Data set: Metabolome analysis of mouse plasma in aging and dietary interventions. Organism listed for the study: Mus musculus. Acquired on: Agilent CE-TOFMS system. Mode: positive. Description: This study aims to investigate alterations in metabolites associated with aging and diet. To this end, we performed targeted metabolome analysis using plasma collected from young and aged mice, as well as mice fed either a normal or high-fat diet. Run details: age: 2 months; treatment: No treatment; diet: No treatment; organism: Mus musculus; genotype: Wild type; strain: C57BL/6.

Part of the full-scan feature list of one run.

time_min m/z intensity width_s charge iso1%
15.89 65.869 1.1e4 8 - -
15.89 67.238 2.9e3 6 - -
15.90 66.493 5.5e3 5 - -
15.90 66.766 4.1e3 7 - -
15.90 385.291 2.5e3 8 - -
15.91 182.038 2.7e3 6 - -
15.94 147.041 2.6e3 12 - -
15.95 55.037 1.0e4 15 - -
15.96 107.069 3.9e3 15 - -
15.96 297.239 3.1e3 30 - -
15.98 116.997 5.0e3 6 - -
15.99 425.219 6.7e3 5 - -
16.00 182.033 2.7e3 7 - -
16.04 66.700 4.1e3 7 - -
16.04 151.095 3.9e3 23 - -
16.04 258.210 3.8e3 5 - -
16.05 66.799 3.7e3 3 - -
16.06 162.991 4.2e3 15 - -
16.06 135.023 2.9e3 7 - -
16.07 65.977 9.3e3 5 - -
16.07 165.013 2.6e3 33 - -
16.08 425.219 6.6e3 14 - -
16.08 66.926 3.4e3 7 - -
16.08 68.078 2.9e3 11 - -
16.09 153.031 6.4e3 14 - -
16.09 66.860 3.5e3 5 - -
16.11 64.979 2.8e3 5 - -
16.11 97.211 2.8e3 7 - -
16.13 377.329 3.1e3 38 - -
16.14 86.098 2.8e3 6 - -
16.15 66.413 6.2e3 7 - -
16.15 266.199 4.4e3 5 - -
16.17 68.021 4.2e3 27 - -
16.17 107.069 3.9e3 10 - -
16.20 288.254 7.0e3 534 - -
16.20 66.596 4.8e3 7 - -
16.20 66.841 3.6e3 6 - -
16.20 118.087 2.7e3 3 - -
16.23 130.086 5.5e3 5 - -
16.23 116.996 4.7e3 7 - -
